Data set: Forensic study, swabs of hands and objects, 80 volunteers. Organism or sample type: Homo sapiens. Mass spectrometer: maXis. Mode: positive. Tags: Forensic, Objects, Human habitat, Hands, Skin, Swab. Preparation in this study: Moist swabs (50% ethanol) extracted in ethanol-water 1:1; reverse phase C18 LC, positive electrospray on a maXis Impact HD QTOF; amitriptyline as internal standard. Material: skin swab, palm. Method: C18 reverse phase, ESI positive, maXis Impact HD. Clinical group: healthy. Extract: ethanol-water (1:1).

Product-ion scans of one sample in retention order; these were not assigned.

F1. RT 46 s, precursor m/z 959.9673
146.1165: 45 | 245.2071: 42 | 511.5457: 39 | 518.8598: 39 | 561.6088: 48 | 646.0294: 36 | 779.7232: 36 | 861.7157: 39 | 922.0068: 51 | 959.9643: 100

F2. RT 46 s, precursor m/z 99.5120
97.0289: 100

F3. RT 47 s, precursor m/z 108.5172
87.0066: 19 | 97.5158: 40 | 97.5347: 27 | 98.5102: 100 | 106.7314: 7

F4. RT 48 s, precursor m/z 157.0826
95.0651: 19 | 95.0961: 16 | 97.0621: 16 | 110.0112: 18 | 110.0719: 20 | 116.1108: 21 | 125.0036: 15 | 125.9477: 16 | 139.1091: 17 | 157.0840: 100

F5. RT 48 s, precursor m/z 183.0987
97.0719: 44 | 97.9696: 84 | 105.0010: 49 | 113.9615: 73 | 141.9581: 97 | 155.0632: 45 | 156.1444: 68 | 159.9674: 100 | 162.0085: 59 | 183.1002: 63

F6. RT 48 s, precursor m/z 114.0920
113.0561: 27 | 113.9631: 26 | 114.0487: 25 | 114.0908: 100

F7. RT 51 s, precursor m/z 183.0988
97.9684: 32 | 113.9661: 52 | 115.9822: 22 | 131.9723: 36 | 132.9813: 23 | 141.9592: 100 | 159.9734: 30 | 166.0564: 22 | 180.0226: 23 | 183.0983: 97

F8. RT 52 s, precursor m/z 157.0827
99.0838: 19 | 106.9927: 20 | 110.0695: 19 | 117.0551: 20 | 129.1016: 25 | 133.9458: 20 | 135.9932: 24 | 139.0692: 19 | 140.0649: 19 | 157.0848: 100

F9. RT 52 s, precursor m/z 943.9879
130.1086: 24 | 292.9472: 28 | 350.0040: 31 | 472.9783: 22 | 555.6038: 24 | 558.9356: 26 | 586.9789: 22 | 731.9196: 23 | 765.9951: 24 | 943.9875: 100

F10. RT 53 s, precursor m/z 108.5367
98.4102: 32 | 98.5130: 100 | 105.8398: 11

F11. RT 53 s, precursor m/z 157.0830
83.0508: 17 | 106.9881: 20 | 110.0695: 19 | 112.0933: 22 | 116.9776: 15 | 137.0534: 21 | 140.0272: 18 | 140.0813: 18 | 155.0334: 19 | 157.0843: 100

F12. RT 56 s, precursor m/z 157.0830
95.0477: 12 | 97.0700: 16 | 100.0797: 13 | 111.0353: 13 | 111.0814: 14 | 112.0514: 11 | 112.9750: 12 | 147.0166: 14 | 147.0359: 13 | 157.0828: 100

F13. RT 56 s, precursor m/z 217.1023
89.0785: 17 | 100.9866: 18 | 112.0704: 16 | 121.0711: 20 | 172.9980: 17 | 173.0738: 23 | 175.0645: 17 | 183.1029: 29 | 211.0133: 17 | 217.1030: 100

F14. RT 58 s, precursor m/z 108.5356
81.0665: 47 | 86.9997: 100 | 89.8851: 28 | 93.0236: 95 | 98.0103: 99

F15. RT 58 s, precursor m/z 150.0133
88.0103: 32 | 117.0422: 41 | 128.0242: 17 | 131.8239: 30 | 131.9996: 31 | 133.0799: 34 | 150.0126: 100

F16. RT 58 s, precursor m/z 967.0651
266.2013: 19 | 453.9565: 21 | 677.9778: 30 | 791.0215: 23 | 805.8377: 21 | 921.8532: 22 | 922.0002: 100 | 922.1731: 23 | 923.0107: 24 | 945.6890: 22

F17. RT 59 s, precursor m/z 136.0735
109.0645: 17 | 110.9765: 18 | 113.0319: 18 | 115.0443: 25 | 118.0055: 4 | 124.0386: 30 | 128.9864: 17 | 136.0722: 100

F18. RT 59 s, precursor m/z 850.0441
334.8676: 36 | 551.1521: 30 | 581.5781: 31 | 583.6221: 28 | 613.3876: 31 | 618.4642: 28 | 675.9808: 40 | 788.0153: 30 | 807.9990: 100 | 808.5659: 27

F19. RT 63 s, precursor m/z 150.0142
89.0578: 49 | 105.0519: 52 | 113.9617: 46 | 131.9284: 47 | 150.0143: 100

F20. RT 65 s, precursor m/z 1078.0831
157.0826: 100 | 158.0854: 22 | 225.1014: 21 | 329.1195: 21 | 617.5648: 20 | 748.3385: 23 | 779.0900: 19 | 797.8448: 20 | 822.6108: 21 | 1059.1914: 22

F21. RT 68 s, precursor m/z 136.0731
107.0888: 34 | 114.0210: 43 | 116.9669: 35 | 118.9467: 36 | 126.0391: 43 | 127.9566: 37 | 136.0692: 100

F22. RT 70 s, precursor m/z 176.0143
83.0490: 52 | 107.0066: 53 | 113.9573: 46 | 113.9764: 44 | 116.9755: 68 | 125.0004: 54 | 141.0948: 70 | 154.0794: 52 | 158.0010: 100 | 159.0039: 45

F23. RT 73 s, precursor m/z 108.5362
86.5027: 46 | 90.9474: 41 | 97.5131: 17 | 98.0182: 51 | 98.5095: 100 | 98.6411: 26 | 98.7715: 19 | 105.5211: 59

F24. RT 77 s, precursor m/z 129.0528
83.0490: 59 | 97.0072: 33 | 101.0584: 42 | 111.0493: 100 | 118.0465: 57 | 119.0118: 52 | 129.0564: 42

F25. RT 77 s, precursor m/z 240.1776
95.0806: 72 | 128.9841: 83 | 129.0564: 81 | 181.1071: 86 | 188.1294: 69 | 198.0179: 78 | 199.0087: 92 | 203.1835: 73 | 209.9776: 69 | 213.1060: 100

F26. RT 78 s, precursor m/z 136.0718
89.0653: 23 | 107.0539: 11 | 121.0109: 23 | 136.0729: 100

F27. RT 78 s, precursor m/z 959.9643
206.0898: 84 | 239.1160: 87 | 252.9368: 72 | 262.0660: 87 | 437.2394: 100 | 732.0111: 67 | 749.5842: 90 | 757.1027: 68 | 786.0912: 65 | 940.9695: 80

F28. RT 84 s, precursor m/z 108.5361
97.2090: 24 | 97.5150: 22 | 98.0162: 20 | 98.5142: 100 | 98.6786: 7 | 102.0480: 8 | 106.6265: 14

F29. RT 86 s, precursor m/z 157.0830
95.9762: 24 | 97.9906: 23 | 99.0799: 19 | 114.0933: 26 | 115.0806: 14 | 116.9799: 23 | 139.0856: 26 | 140.0744: 28 | 146.0419: 29 | 157.0822: 100

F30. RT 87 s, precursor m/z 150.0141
84.9620: 35 | 100.0319: 44 | 105.0335: 38 | 132.0034: 32 | 132.0248: 37 | 133.0799: 44 | 135.0501: 41 | 146.0250: 31 | 148.0377: 46 | 150.0126: 100

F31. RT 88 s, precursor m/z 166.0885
84.9623: 100 | 99.0106: 65 | 116.0079: 63 | 125.9979: 78 | 131.0672: 63 | 144.0189: 90 | 150.0836: 65 | 155.0359: 85 | 162.0060: 76 | 164.0643: 76

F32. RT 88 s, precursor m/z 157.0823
95.9722: 27 | 96.0443: 34 | 111.0120: 22 | 113.0973: 18 | 125.0011: 23 | 133.9020: 28 | 135.9617: 21 | 138.1002: 22 | 151.0006: 13 | 157.0815: 100

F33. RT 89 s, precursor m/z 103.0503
79.0194: 31 | 84.9583: 26 | 88.0233: 100 | 90.0218: 36 | 103.0524: 43

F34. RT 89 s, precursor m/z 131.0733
76.0266: 78 | 86.0944: 75 | 101.1063: 25 | 111.0204: 65 | 113.0583: 100 | 113.9668: 97

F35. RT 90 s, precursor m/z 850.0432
194.0039: 13 | 246.9279: 15 | 284.9992: 14 | 432.9290: 13 | 434.1147: 16 | 481.9999: 18 | 608.4589: 22 | 674.4984: 14 | 807.9927: 100 | 809.0024: 13

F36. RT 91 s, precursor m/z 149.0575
90.9816: 100 | 99.0839: 78 | 105.0316: 71 | 107.0499: 81 | 112.8398: 58 | 130.0067: 64 | 132.0141: 73 | 132.0409: 71 | 138.0456: 96 | 149.0600: 64

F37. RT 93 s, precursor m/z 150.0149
81.0684: 26 | 104.0115: 45 | 105.0337: 41 | 110.0093: 41 | 118.1245: 6 | 127.0344: 10 | 128.0379: 29 | 132.0094: 53 | 148.0283: 35 | 150.0113: 100

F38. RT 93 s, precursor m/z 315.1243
114.0956: 32 | 149.0619: 100 | 152.0238: 36 | 157.0974: 37 | 195.0330: 28 | 211.0654: 29 | 227.0626: 34 | 256.1501: 31 | 279.2039: 31 | 305.9222: 40

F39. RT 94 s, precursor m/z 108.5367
87.0044: 36 | 90.9418: 70 | 96.0133: 100 | 98.0124: 52

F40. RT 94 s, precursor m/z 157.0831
88.0216: 21 | 93.0677: 19 | 95.0845: 23 | 110.0655: 18 | 133.0755: 22 | 139.9616: 16 | 139.9780: 22 | 141.0927: 19 | 152.9934: 19 | 157.0846: 100

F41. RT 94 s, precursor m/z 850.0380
230.9248: 32 | 268.9363: 43 | 296.1340: 32 | 486.3881: 37 | 543.9706: 41 | 655.9877: 56 | 714.8066: 37 | 807.9934: 100 | 808.9868: 45 | 812.4828: 34

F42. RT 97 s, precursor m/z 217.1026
125.0568: 28 | 159.0063: 25 | 183.0988: 28 | 190.1387: 31 | 194.9348: 26 | 195.0436: 42 | 199.1628: 31 | 199.9969: 29 | 204.9867: 34 | 217.1031: 100

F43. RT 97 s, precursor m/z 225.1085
85.1059: 100 | 114.0904: 93 | 121.1027: 40 | 127.0520: 40 | 144.0022: 39 | 167.0800: 49 | 181.0936: 40 | 183.1055: 62 | 189.1258: 50 | 207.0582: 42

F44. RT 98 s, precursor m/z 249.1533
99.0186: 16 | 99.0799: 17 | 119.0856: 11 | 136.0734: 100 | 137.0759: 10 | 165.1229: 20 | 180.0521: 14 | 191.0006: 15 | 191.0693: 9 | 221.0843: 14

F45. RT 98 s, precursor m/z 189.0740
84.9548: 23 | 105.9749: 24 | 118.0596: 46 | 128.0063: 26 | 137.9860: 26 | 144.0787: 28 | 145.0832: 28 | 146.0586: 100 | 160.0988: 27 | 170.0560: 39

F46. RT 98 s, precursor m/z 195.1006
93.0697: 29 | 109.9612: 31 | 117.0165: 36 | 136.0712: 100 | 139.0412: 29 | 154.0771: 33 | 167.0648: 33 | 173.9719: 39 | 175.0618: 29 | 179.0824: 33

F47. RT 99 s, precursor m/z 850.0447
166.0334: 25 | 209.0253: 27 | 272.9083: 26 | 340.9225: 26 | 358.3090: 30 | 491.0593: 29 | 544.0001: 25 | 807.9956: 100 | 808.9951: 64 | 850.0463: 52

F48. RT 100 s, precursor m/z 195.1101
100.9845: 44 | 112.9876: 43 | 129.9727: 58 | 131.9998: 49 | 136.0696: 100 | 136.0880: 57 | 155.0681: 64 | 161.0560: 49 | 167.0211: 59 | 176.9288: 52

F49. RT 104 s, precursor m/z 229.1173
86.1055: 26 | 115.0966: 26 | 116.0721: 30 | 118.0814: 29 | 147.0815: 35 | 156.1244: 30 | 168.1017: 40 | 183.1185: 32 | 212.0972: 30 | 229.1154: 100

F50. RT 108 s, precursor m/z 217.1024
106.0383: 32 | 127.0522: 41 | 155.1078: 51 | 157.0374: 51 | 159.1369: 45 | 177.0029: 42 | 180.9173: 41 | 195.0410: 47 | 196.0251: 40 | 217.1058: 100

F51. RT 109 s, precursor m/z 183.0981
81.0718: 5 | 97.9698: 9 | 121.0699: 6 | 141.9569: 18 | 142.9664: 5 | 147.0815: 6 | 149.0383: 5 | 159.9678: 13 | 180.0492: 6 | 183.0986: 100

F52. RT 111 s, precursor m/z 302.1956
102.0893: 100 | 143.1138: 87 | 183.1056: 71 | 187.1137: 72 | 199.0647: 75 | 215.1421: 77 | 263.0630: 77 | 271.0918: 70 | 279.0737: 82 | 285.0799: 75

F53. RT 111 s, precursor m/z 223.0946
95.0883: 100 | 115.0869: 81 | 132.9859: 74 | 159.9679: 68 | 163.0372: 77 | 164.0363: 82 | 166.0769: 78 | 174.9590: 68 | 177.0054: 95 | 204.0969: 74

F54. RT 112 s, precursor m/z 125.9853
84.9563: 90 | 85.0647: 99 | 97.1032: 83 | 98.0162: 81 | 101.0325: 54 | 107.0848: 60 | 111.9882: 100

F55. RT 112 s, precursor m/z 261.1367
121.0415: 32 | 132.1053: 63 | 144.0071: 39 | 149.0190: 40 | 203.0844: 35 | 207.1127: 39 | 217.1822: 50 | 221.0399: 31 | 245.0948: 31 | 261.1354: 100

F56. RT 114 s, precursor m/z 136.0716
93.0734: 24 | 99.7815: 42 | 118.9662: 24 | 124.5293: 50 | 136.0716: 100

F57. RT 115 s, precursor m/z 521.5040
209.0135: 61 | 232.0070: 53 | 267.0157: 55 | 295.1831: 55 | 297.7845: 50 | 337.1044: 100 | 417.0919: 49 | 441.9987: 70 | 507.4747: 65 | 508.0212: 64

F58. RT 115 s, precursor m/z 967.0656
251.0211: 25 | 369.0975: 45 | 482.1437: 18 | 523.2192: 20 | 678.9816: 18 | 761.2534: 21 | 789.9461: 18 | 881.6860: 19 | 922.0110: 100 | 923.0126: 31

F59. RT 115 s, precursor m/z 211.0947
114.0994: 61 | 125.9870: 100 | 153.0890: 52 | 162.0082: 49 | 166.9951: 54 | 167.0665: 61 | 168.9816: 56 | 169.1237: 61 | 171.0786: 66 | 193.0000: 52

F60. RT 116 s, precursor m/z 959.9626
361.1327: 69 | 392.9748: 78 | 452.0145: 74 | 490.4865: 60 | 545.9949: 71 | 579.4321: 95 | 644.8266: 100 | 725.4961: 60 | 740.4143: 62 | 781.8830: 67
